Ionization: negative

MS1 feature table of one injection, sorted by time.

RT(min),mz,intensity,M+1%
3.35,137.008,4.4e1,-
3.35,183.015,1.8e1,-
3.35,162.986,9.1e0,-
3.38,1040.139,3.5e1,-
3.39,210.905,1.6e1,-
3.39,613.988,1.3e1,-
3.40,861.200,4.1e1,-
3.40,226.876,2.5e1,-
3.40,461.034,2.4e1,-
3.41,935.076,4.4e1,-
3.41,152.898,3.5e1,-
3.41,813.134,3.3e1,-
3.41,1045.992,3.0e1,-
3.41,703.070,2.2e1,-
3.41,1093.027,2.2e1,-
3.41,435.879,1.3e1,-
3.41,184.871,9.1e0,-
3.42,952.031,3.8e1,-
3.42,465.048,3.1e1,-
3.42,489.020,2.8e1,-
3.42,121.953,6.1e0,-
3.42,517.020,3.4e1,-
3.42,499.959,3.2e1,-
3.42,543.970,2.3e1,-
3.42,482.048,1.7e1,-
3.42,168.891,1.5e1,-
3.42,183.016,1.4e1,-
3.43,499.969,3.4e1,-
3.43,772.249,2.5e1,-
3.44,886.084,3.8e1,-
3.44,485.028,2.9e1,-
3.45,769.191,4.4e1,-
3.48,372.041,3.4e1,-
3.48,551.166,2.3e1,-
3.50,493.094,4.6e1,-
3.51,156.892,6.1e0,-
3.52,390.075,3.2e1,-
3.52,784.143,2.5e1,-
3.53,146.932,8.1e0,-
3.53,145.940,4.1e0,-
3.54,385.116,3.6e1,-
3.54,134.987,1.2e1,-
3.55,293.121,4.3e1,-
3.55,455.096,4.1e1,-
3.55,210.946,4.1e0,-
3.56,817.233,1.8e1,-
3.58,135.047,2.6e1,-
3.58,190.921,7.1e0,-
3.59,118.989,8.7e0,-
3.60,135.043,2.2e1,-
3.60,610.150,2.1e1,-
3.60,449.198,1.2e1,-
3.60,396.133,1.2e1,-
3.60,494.097,1.0e1,-
3.60,145.931,6.1e0,-
3.61,325.095,1.4e1,-
3.61,103.917,1.2e1,-
3.62,497.144,2.0e1,-
3.62,463.037,1.4e1,-
3.62,451.042,1.4e1,-
3.63,537.107,2.9e1,-
3.63,461.060,3.0e0,-
3.64,1288.931,6.1e0,-
3.64,145.928,1.1e1,-
3.64,104.927,3.0e0,-
3.65,386.046,5.1e0,-
3.66,448.062,1.9e1,-
3.68,137.010,4.5e1,-
3.69,385.119,3.4e1,-
3.69,521.193,2.8e1,-
3.69,372.045,2.6e1,-
3.69,102.950,2.2e1,-
3.69,381.173,1.0e1,-
3.69,174.880,8.1e0,-
3.70,116.928,3.2e1,-
3.70,446.101,2.8e1,-
3.70,484.034,2.0e1,-
3.70,611.156,8.1e0,-
3.70,161.892,4.1e0,-
3.71,172.094,2.6e1,-
3.71,115.923,1.0e1,-
3.71,118.994,5.1e0,-
3.72,479.067,1.0e1,-
3.74,555.025,9.1e0,-
3.75,277.066,1.3e1,-
3.75,146.938,1.0e1,-
3.75,255.109,9.1e0,-
3.75,229.021,5.1e0,-
3.75,858.134,1.5e1,-
3.75,890.118,7.8e0,-
3.76,161.046,2.9e1,-
3.76,415.040,1.5e1,-
3.76,113.024,1.4e1,-
3.76,162.988,1.1e1,-
3.77,784.139,2.8e1,-
3.78,784.149,2.5e1,-
3.79,514.012,2.6e1,-
3.80,583.201,2.4e1,-
3.80,466.074,1.6e1,-
3.83,509.977,2.9e1,-
